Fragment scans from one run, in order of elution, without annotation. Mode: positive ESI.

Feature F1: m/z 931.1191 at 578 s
931.124, 100
929.161, 51
928.638, 23
928.147, 22
87.044, 17
447.292, 11
679.458, 9
563.374, 9
908.114, 9
737.498, 8
505.335, 8
795.544, 8
621.420, 7
680.467, 7
853.590, 6
117.089, 6
331.225, 6
907.620, 5
911.638, 5
81.031, 5
157.120, 4
927.198, 4
912.643, 4
927.690, 4
792.594, 4
796.553, 4
854.584, 4
929.565, 4
203.127, 3
389.257, 3
487.329, 3
927.607, 3
738.518, 3
233.177, 3
926.689, 3
175.134, 3

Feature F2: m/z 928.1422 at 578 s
928.142, 100
87.044, 75
737.501, 41
117.092, 36
447.293, 35
907.622, 34
908.113, 32
795.554, 30
925.675, 27
679.458, 27
81.032, 26
926.158, 25
621.419, 24
622.425, 22
505.334, 22
389.253, 20
796.546, 20
853.581, 18
115.077, 18
908.609, 16
215.148, 16
854.594, 16
923.681, 16
563.378, 15
911.625, 15
99.080, 14
175.132, 14
506.343, 13
157.124, 13
215.164, 13
738.509, 13
244.166, 12
331.210, 12
360.254, 12
203.127, 11
564.382, 11

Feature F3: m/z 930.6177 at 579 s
930.623, 100
928.647, 28
928.140, 26
87.044, 18
907.619, 9
908.114, 8
679.460, 7
117.092, 7
927.661, 5
908.616, 5
505.330, 4
447.294, 4
853.593, 4
737.501, 4
621.420, 4
115.077, 3
926.692, 3
795.547, 3
563.389, 3
203.128, 3
911.630, 3
261.172, 3
175.134, 3
719.492, 2
564.376, 2
929.009, 2
313.205, 2
796.535, 2
429.282, 2
927.188, 2
233.176, 2
503.320, 2
619.407, 2
880.628, 2
920.647, 2
349.255, 2

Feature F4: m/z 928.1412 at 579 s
928.146, 100
87.044, 47
908.111, 34
908.621, 26
99.083, 25
907.617, 24
117.090, 23
679.461, 22
175.135, 20
737.500, 19
925.670, 17
505.340, 15
621.422, 15
854.581, 15
563.375, 14
853.588, 14
795.550, 13
447.294, 13
926.185, 11
738.497, 11
157.125, 11
233.177, 10
622.418, 9
680.461, 9
909.136, 8
186.123, 8
417.246, 8
81.031, 7
371.244, 7

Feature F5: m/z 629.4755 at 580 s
629.476, 100
317.172, 89
626.507, 19
318.174, 16
627.501, 11
101.069, 9
117.087, 7
87.043, 6
175.132, 5
229.146, 5
438.291, 5
273.179, 5
627.459, 5
101.095, 4
389.238, 4
345.204, 4
247.826, 4
625.495, 4
447.286, 4
621.422, 4
626.460, 4
621.788, 4
305.872, 4
496.314, 4
291.057, 3
244.159, 3
100.084, 3
505.332, 3
575.174, 3
267.840, 3
187.143, 3

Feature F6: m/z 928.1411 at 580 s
928.148, 100
87.044, 85
908.114, 50
907.621, 50
908.619, 40
925.659, 40
621.415, 34
737.503, 34
203.130, 30
117.090, 26
563.371, 22
99.082, 21
926.191, 20
389.259, 18
233.177, 18
795.543, 16
853.592, 16
884.625, 14
505.336, 14
924.002, 14
796.545, 13
920.642, 13
924.114, 13
417.241, 13
680.454, 12
506.337, 12
157.126, 12
761.596, 12
487.320, 11
200.119, 11
313.201, 11
679.453, 11
765.489, 11
447.304, 10
619.411, 9

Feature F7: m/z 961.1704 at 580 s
961.166, 100
959.659, 34
958.688, 21
958.191, 20
959.187, 10
957.680, 5
957.177, 4
792.599, 3
117.093, 3
447.296, 3
233.179, 3
737.504, 3
679.451, 2
503.315, 2
621.423, 2
854.584, 2
793.593, 2
563.380, 2
175.133, 2
796.539, 2
795.556, 2
956.707, 2
505.336, 2
313.193, 2
389.248, 2
87.045, 2
273.186, 1
157.127, 1
331.218, 1
911.625, 1
680.463, 1
853.577, 1
958.091, 1
186.125, 1
956.763, 1

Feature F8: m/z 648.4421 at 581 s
648.443, 100
337.106, 23
267.174, 9
186.125, 8
645.499, 7
646.444, 7
646.522, 7
175.134, 6
563.371, 6
117.089, 6
447.292, 6
233.173, 5
215.147, 5
244.164, 5
361.235, 5
608.419, 5
645.774, 5
99.081, 5
646.934, 4
247.830, 4
267.846, 4
338.103, 4
254.959, 3
101.070, 3
331.220, 3
487.338, 3
641.778, 3
645.404, 3

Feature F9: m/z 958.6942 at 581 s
958.688, 100
389.252, 27
679.462, 26
737.502, 25
957.186, 24
117.092, 23
621.418, 22
505.337, 21
792.606, 17
853.590, 17
233.174, 16
738.495, 16
911.625, 16
795.547, 15
563.381, 15
503.319, 14
956.712, 14
331.205, 14
955.702, 13
956.213, 13
175.133, 11
796.553, 11
445.283, 11
87.043, 11
854.592, 9
331.246, 9
447.285, 9
313.196, 9
99.081, 9
680.456, 9
619.402, 8
273.178, 8
157.120, 8
851.596, 8
115.075, 8
955.629, 8

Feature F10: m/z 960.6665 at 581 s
960.668, 100
958.693, 21
958.189, 20
957.675, 5
957.183, 3
737.505, 3
621.416, 2
795.537, 2
505.335, 2
175.134, 2
796.543, 2
853.581, 2
87.043, 2
81.031, 1
447.297, 1
117.092, 1
563.376, 1
389.256, 1
679.460, 1
302.211, 1
157.125, 1
950.178, 1
911.616, 1
912.632, 1
622.430, 1
956.705, 1
273.186, 1
99.081, 1
738.506, 1
244.166, 1
331.223, 1
233.171, 1
302.706, 1
157.104, 1
959.005, 1
854.603, 1

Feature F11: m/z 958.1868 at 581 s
958.192, 100
505.330, 21
621.418, 20
795.544, 20
737.506, 19
117.090, 17
679.464, 17
956.220, 17
563.375, 16
233.176, 14
955.706, 14
911.629, 13
175.132, 12
853.582, 12
447.294, 11
854.584, 11
738.491, 10
389.245, 9
81.031, 8
619.404, 8
949.686, 7
302.706, 7
331.201, 7
954.635, 6
796.539, 6
487.334, 6
677.443, 6
157.120, 6
313.205, 6
215.161, 5
357.781, 5
899.628, 5
851.576, 5
680.459, 5
564.380, 5

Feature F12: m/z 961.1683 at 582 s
961.167, 100
959.660, 20
958.691, 20
958.188, 16
959.192, 13
737.501, 3
679.453, 2
957.186, 2
957.681, 2
621.416, 2
563.378, 2
175.131, 2
117.091, 2
795.550, 2
959.528, 1
505.337, 1
738.505, 1
911.633, 1
389.255, 1
273.185, 1
853.595, 1
680.476, 1
81.029, 1
561.367, 1
796.555, 1
87.043, 1
447.293, 1
950.673, 1
506.336, 1
677.438, 1
115.076, 1
101.094, 1
958.004, 1
958.544, 1

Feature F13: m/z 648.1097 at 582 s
648.108, 100
337.108, 14
447.295, 7
247.833, 7
117.090, 5
233.172, 5
99.080, 5
646.451, 5
505.328, 4
389.254, 4
525.347, 4
325.215, 3
215.144, 3
563.379, 3
267.177, 3
186.127, 3
438.290, 3
273.195, 3
101.097, 3
244.164, 3
302.207, 3
248.168, 3
645.492, 3
645.460, 2
445.278, 2
380.246, 2
101.072, 2
380.743, 2
81.031, 2

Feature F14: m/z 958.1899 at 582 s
958.188, 100
563.375, 29
447.294, 22
679.460, 22
621.416, 18
505.336, 17
795.536, 16
117.092, 16
737.506, 16
853.588, 15
854.599, 13
911.635, 13
389.255, 12
175.134, 12
955.714, 11
796.546, 11
680.465, 8
233.178, 8
738.498, 8
115.076, 7
81.033, 7
387.230, 7
371.239, 7
622.425, 6
564.387, 6
445.278, 6
954.638, 6
873.591, 6
912.644, 6
87.043, 5
506.337, 5
273.189, 5

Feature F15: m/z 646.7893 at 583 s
337.106, 100
117.090, 91
621.418, 81
267.176, 67
175.136, 65
215.143, 54
640.781, 54
563.375, 53
247.830, 50
505.335, 48
302.214, 42
447.286, 41
331.216, 39
186.126, 38
467.307, 37
325.224, 37
286.862, 35
389.260, 34
101.070, 34
409.276, 33
233.176, 32
248.162, 32
305.874, 32
118.094, 31
101.093, 29
622.419, 29
643.487, 29
99.076, 28
313.201, 27

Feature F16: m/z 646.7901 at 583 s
101.073, 100
247.831, 72
563.371, 69
267.178, 66
337.105, 62
117.091, 62
505.339, 56
361.236, 52
621.419, 50
233.176, 47
313.199, 46
115.078, 41
389.252, 41
646.784, 38
447.291, 37
380.247, 37
186.123, 34
467.318, 34
215.141, 32
305.871, 31
438.298, 29
273.188, 28
525.845, 28
643.503, 27
99.082, 27
306.205, 26
325.219, 26
81.032, 25
437.283, 23
284.882, 23
487.327, 23
643.463, 22
244.163, 22

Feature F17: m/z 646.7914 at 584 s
337.104, 100
117.092, 98
447.292, 85
101.071, 74
215.146, 69
267.179, 67
438.288, 62
175.137, 54
99.080, 53
233.177, 53
244.168, 53
247.827, 52
505.334, 52
186.125, 44
361.237, 44
621.434, 43
81.032, 42
325.218, 41
248.163, 40
408.261, 40
273.188, 39
389.256, 38
157.121, 38
563.384, 37
305.871, 36
363.916, 35
306.208, 33
646.788, 32
409.265, 32
331.209, 32
286.860, 30
496.330, 29

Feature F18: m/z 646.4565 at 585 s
186.124, 100
305.869, 62
267.178, 61
247.829, 60
505.333, 59
99.081, 57
643.480, 53
175.134, 52
438.293, 51
117.093, 49
646.452, 48
621.420, 48
228.814, 47
215.147, 46
81.031, 46
273.188, 46
233.174, 45
409.269, 42
447.292, 41
640.782, 40
244.170, 40
380.248, 37
563.374, 34
389.250, 32
302.211, 32
248.169, 32
337.104, 31
101.095, 27
286.860, 27
467.309, 27

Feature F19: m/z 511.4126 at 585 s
511.415, 100
142.941, 12
227.144, 9
509.513, 5
228.141, 5
509.586, 4
271.274, 3
160.952, 3
166.095, 3
254.252, 2
283.301, 2
499.468, 2
508.594, 2
107.085, 2
300.311, 2
95.048, 2
239.149, 2
470.995, 2
191.098, 1
402.348, 1
119.087, 1
144.934, 1
189.160, 1
281.278, 1
157.125, 1
192.906, 1
343.228, 1
160.122, 1
273.260, 1
290.998, 1
327.197, 1
431.138, 1
87.047, 1
135.119, 1
449.200, 1
509.250, 1

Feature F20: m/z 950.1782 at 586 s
175.133, 100
946.147, 95
946.649, 95
117.091, 87
233.174, 83
244.166, 81
302.208, 74
101.095, 71
273.187, 71
679.461, 69
87.043, 61
215.145, 60
795.548, 53
331.229, 51
737.503, 50
621.416, 49
389.266, 47
99.081, 45
157.122, 44
360.253, 42
853.584, 41
447.300, 41
563.375, 39
115.076, 39
945.635, 35
505.345, 34
911.626, 33
186.127, 33
291.213, 31
947.150, 24
418.293, 24
302.707, 23
235.160, 21
81.031, 20
735.493, 20
622.427, 19

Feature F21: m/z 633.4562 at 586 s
319.187, 100
108.087, 77
631.486, 69
117.090, 46
137.107, 45
233.174, 33
175.132, 32
87.043, 27
631.413, 22
186.124, 22
115.076, 22
195.807, 21
99.078, 19
324.206, 18
320.196, 18
215.150, 18
505.332, 17
244.165, 16
195.151, 16
204.161, 15
357.281, 14
331.211, 13
157.121, 12
185.119, 11
273.181, 11
317.885, 9
621.424, 9
302.215, 9
633.460, 9
563.383, 9
331.245, 8
447.291, 8
166.129, 8
81.029, 8
438.790, 8
630.449, 8

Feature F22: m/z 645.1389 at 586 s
175.133, 100
563.378, 99
117.090, 95
643.482, 87
505.333, 82
621.416, 79
305.875, 79
447.295, 75
409.269, 71
247.834, 62
389.251, 61
380.246, 59
273.188, 56
267.174, 55
244.172, 53
81.032, 51
286.863, 47
467.314, 46
409.767, 44
622.426, 43
233.179, 41
438.290, 41
248.163, 41
313.198, 41
99.080, 40
506.340, 40
467.807, 37
525.356, 37
496.332, 36
215.147, 35
157.121, 35
359.219, 35

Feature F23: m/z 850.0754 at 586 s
850.075, 100
847.098, 38
847.599, 33
807.998, 19
848.107, 16
87.044, 16
681.539, 14
679.531, 14
847.676, 12
397.270, 11
826.561, 11
678.515, 10
827.068, 10
846.627, 9
846.911, 9
157.125, 8
805.536, 8
680.539, 7
847.493, 7
273.196, 7
142.936, 6
845.463, 6
721.274, 6
177.118, 6
115.073, 5
379.250, 5
565.427, 5
846.080, 5
371.254, 5
677.515, 5
175.136, 5
372.258, 5
539.377, 5
777.469, 5
798.073, 5
814.555, 5

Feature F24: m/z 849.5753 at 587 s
849.579, 100
847.603, 36
679.529, 29
847.091, 21
101.072, 12
87.045, 10
826.565, 10
680.523, 10
807.999, 9
157.124, 8
845.657, 7
563.407, 7
115.077, 7
397.268, 7
398.270, 7
99.083, 6
797.546, 6
845.593, 6
681.538, 6
846.601, 6
846.661, 6
233.173, 5
846.539, 5
262.265, 5
679.407, 5
717.487, 5
827.077, 5
827.555, 4
678.503, 4
682.552, 4
798.135, 4
805.530, 4
817.962, 4
367.288, 4
643.931, 4
847.477, 4

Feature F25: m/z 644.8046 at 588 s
117.092, 100
186.124, 92
447.294, 80
505.330, 77
563.376, 73
621.417, 72
81.030, 71
389.251, 70
248.167, 69
157.121, 66
247.830, 63
409.267, 60
215.148, 59
175.132, 53
467.312, 52
302.206, 51
313.197, 50
273.190, 48
325.226, 48
409.769, 43
99.080, 42
331.211, 42
371.237, 41
438.290, 41
305.872, 40
244.164, 39
622.432, 38
267.181, 37
101.094, 37
317.178, 33
286.854, 32
87.043, 31

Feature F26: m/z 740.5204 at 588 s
740.517, 100
460.278, 76
412.369, 28
737.480, 24
337.103, 14
737.628, 14
738.521, 13
461.277, 13
117.093, 11
736.460, 9
701.511, 8
738.585, 8
617.410, 8
257.171, 8
411.374, 8
738.641, 8
371.238, 7
455.308, 7
738.473, 7
419.253, 7
102.079, 6
175.136, 6
143.075, 6
190.120, 6
343.217, 6
425.316, 6
186.123, 6
215.144, 6
347.195, 6
365.223, 6
738.282, 5
137.087, 5
341.118, 5
397.286, 5
453.307, 5
458.302, 5

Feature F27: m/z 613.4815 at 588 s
613.477, 100
301.175, 77
611.395, 43
333.200, 41
611.897, 32
319.187, 21
87.045, 19
610.597, 16
302.176, 15
101.069, 14
611.472, 12
330.212, 12
573.046, 11
334.211, 11
115.080, 10
279.195, 9
332.740, 9
111.083, 9
263.280, 9
329.210, 9
151.114, 9
117.092, 9
592.567, 9
611.536, 8
217.158, 8
291.305, 8
123.078, 8
308.296, 8
472.315, 8
157.101, 7
230.013, 7
335.251, 7
157.122, 7
278.204, 7
592.918, 7
328.294, 6

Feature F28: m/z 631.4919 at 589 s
319.188, 100
631.490, 76
117.090, 52
629.479, 29
87.043, 27
195.807, 27
108.087, 24
629.416, 22
320.194, 21
196.138, 20
195.155, 20
447.298, 20
389.249, 19
115.077, 19
186.126, 17
629.562, 16
629.091, 14
215.145, 14
628.472, 13
137.102, 13
628.507, 13
629.530, 13
273.211, 12
347.219, 12
166.129, 11
628.414, 11
175.129, 10
301.184, 10
628.540, 10
317.173, 10
157.120, 9
217.123, 9
261.143, 9
321.197, 9
99.075, 9
506.334, 9

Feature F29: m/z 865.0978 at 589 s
865.095, 100
863.576, 33
862.113, 30
862.638, 22
863.115, 19
699.543, 15
861.595, 14
186.126, 13
264.181, 13
233.121, 12
293.205, 12
387.240, 10
255.229, 9
585.351, 9
321.158, 8
799.450, 8
860.900, 8
167.115, 8
176.134, 8
861.237, 8
135.121, 8
186.100, 7
163.077, 7
117.092, 7
497.292, 7
581.424, 7
175.134, 7
435.952, 6
587.396, 6
639.990, 6
316.204, 6
123.078, 6
583.422, 6
801.440, 6
822.950, 6
862.206, 6

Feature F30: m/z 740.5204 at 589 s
740.514, 100
460.281, 70
737.588, 46
737.493, 45
738.517, 42
737.448, 40
736.503, 35
738.578, 33
419.253, 23
411.373, 23
145.103, 23
101.074, 21
159.116, 21
175.144, 19
117.090, 17
380.218, 17
437.237, 16
720.451, 16
443.284, 15
229.138, 15
337.104, 15
459.266, 15
345.114, 15
425.221, 14
233.078, 13
365.130, 13
429.302, 13
454.297, 13
378.998, 13
99.115, 12
427.256, 12
538.535, 12
233.168, 12
587.496, 12
637.334, 12
113.089, 11

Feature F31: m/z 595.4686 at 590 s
595.469, 100
311.202, 49
310.307, 22
593.596, 13
593.478, 12
452.143, 11
311.315, 10
312.195, 10
314.164, 10
95.049, 9
102.079, 8
151.076, 8
109.063, 8
176.081, 8
538.626, 8
593.519, 8
261.110, 8
121.104, 7
557.264, 7
593.730, 7
163.140, 7
171.156, 7
307.271, 7
593.376, 7
239.162, 6
142.938, 6
592.324, 6
309.264, 5
537.591, 5
97.104, 5
312.158, 5
458.131, 5
277.183, 5
349.198, 5
455.995, 5
474.147, 5

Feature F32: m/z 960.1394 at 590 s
960.144, 100
958.186, 74
957.667, 31
957.164, 28
563.377, 12
679.464, 10
795.547, 10
505.331, 9
737.504, 9
621.417, 8
87.044, 8
937.139, 8
447.298, 7
853.579, 7
117.090, 6
389.257, 6
956.204, 6
796.553, 5
911.631, 5
738.504, 5
936.634, 5
956.710, 4
157.124, 4
175.132, 4
854.589, 4
622.414, 4
99.082, 4
233.173, 4
955.712, 3
115.076, 3
331.221, 3
619.404, 3
937.640, 3
680.466, 3
949.690, 3
81.031, 3

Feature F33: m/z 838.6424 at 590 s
838.637, 100
677.507, 14
678.515, 10
835.589, 7
836.594, 6
783.866, 6
836.497, 6
87.044, 6
836.084, 5
313.203, 3
834.652, 3
244.173, 3
267.845, 3
784.186, 3
820.651, 3
835.668, 3
837.091, 3
267.179, 2
836.915, 2
771.050, 2
835.384, 2
517.341, 2
559.364, 2
834.538, 2
186.124, 2
649.087, 2
101.095, 2
311.300, 2
680.612, 2
727.674, 2
783.194, 2
369.915, 2
648.431, 2

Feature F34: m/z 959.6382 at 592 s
959.643, 100
957.665, 21
957.168, 21
87.044, 12
679.460, 11
737.500, 11
936.634, 9
795.539, 9
937.142, 9
505.332, 8
853.591, 8
911.630, 8
621.423, 8
563.379, 8
389.254, 7
955.691, 7
937.643, 6
854.588, 6
796.558, 6
99.082, 6
680.462, 6
175.131, 5
447.291, 4
117.090, 4
564.384, 4
448.301, 4
313.195, 3
956.717, 3
957.743, 3
855.590, 3
331.235, 3
622.415, 3
203.124, 3

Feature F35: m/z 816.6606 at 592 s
654.605, 100
655.610, 62
814.538, 58
636.593, 57
815.040, 49
813.577, 32
280.260, 31
262.253, 28
637.604, 24
813.620, 20
814.596, 20
812.568, 15
813.074, 13
532.426, 12
298.279, 12
618.578, 11
654.518, 10
656.598, 10
316.286, 10
600.570, 9
263.236, 8
263.255, 8
531.420, 8
529.319, 7
245.228, 7
654.424, 7
636.536, 7
133.085, 7
87.042, 6
250.254, 6
638.582, 6
81.070, 6
515.428, 6
792.060, 6
163.150, 6
647.624, 6

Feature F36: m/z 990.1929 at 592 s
990.187, 100
988.680, 47
987.720, 25
987.212, 14
987.656, 10
117.091, 9
986.192, 7
505.337, 6
988.161, 6
986.680, 5
795.546, 5
960.663, 5
563.383, 5
679.465, 5
911.644, 5
784.210, 4
115.077, 4
738.515, 4
853.606, 3
302.206, 3
735.475, 3
534.894, 3
950.636, 3
118.093, 3
621.413, 3
912.647, 3
988.080, 3
987.142, 3
982.691, 3
99.083, 3
87.043, 2
175.133, 2
101.071, 2
681.464, 2
787.606, 2
954.699, 2

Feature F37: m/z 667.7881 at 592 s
667.789, 100
665.802, 11
665.467, 10
87.045, 9
389.263, 8
117.089, 8
282.278, 8
666.128, 8
233.173, 7
363.273, 6
653.615, 6
187.129, 6
115.075, 6
621.413, 5
227.138, 5
648.116, 5
264.274, 4
365.147, 4
244.169, 4
447.287, 4
525.355, 4
647.733, 4
652.621, 4
665.597, 4
385.248, 4
437.282, 4

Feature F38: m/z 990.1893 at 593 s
990.190, 100
988.683, 45
987.711, 15
987.210, 14
988.201, 10
986.195, 8
986.688, 4
621.420, 4
737.498, 4
987.124, 3
561.367, 3
81.031, 3
911.631, 3
735.515, 2
698.478, 2
233.175, 2
969.699, 2
175.137, 2
389.253, 2
853.595, 2
986.383, 2
337.103, 2
960.666, 2
851.561, 2
371.250, 2
517.353, 2
961.661, 2
987.603, 2
331.233, 2
961.140, 2
447.305, 2
99.083, 1
749.798, 1
252.162, 1
563.368, 1
793.522, 1

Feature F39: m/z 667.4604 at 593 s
667.458, 100
175.133, 8
264.274, 7
665.799, 7
99.080, 7
447.291, 6
117.094, 5
665.513, 5
665.572, 5
325.209, 5
365.130, 5
525.354, 4
233.175, 4
300.288, 4
387.208, 4
215.144, 4
282.280, 4
371.240, 4
387.249, 4
652.623, 3
545.370, 3
380.246, 3
283.290, 3
87.044, 3
621.417, 3

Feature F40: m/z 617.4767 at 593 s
333.205, 100
617.473, 100
615.583, 23
615.471, 22
615.423, 20
587.464, 16
305.173, 15
87.044, 14
573.357, 13
614.460, 12
275.166, 11
574.375, 11
333.160, 8
133.085, 7
334.229, 7
303.191, 6
396.710, 6
293.196, 6
107.089, 6
329.284, 6
587.565, 6
221.109, 6
281.003, 5
585.454, 5
251.084, 5
305.139, 5
549.072, 5
573.249, 5
358.275, 4
104.997, 4
109.102, 4
184.202, 4
202.158, 4
287.181, 4
311.313, 4
397.371, 4

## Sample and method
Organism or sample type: Homo sapiens
Mass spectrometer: maXis
Preparation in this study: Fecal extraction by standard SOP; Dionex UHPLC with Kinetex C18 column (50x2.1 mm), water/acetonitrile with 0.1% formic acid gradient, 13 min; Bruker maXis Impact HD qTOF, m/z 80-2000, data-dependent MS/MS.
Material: feces
Title: Danone fermentation study
Tags: fecal, fermentation, fermented foods
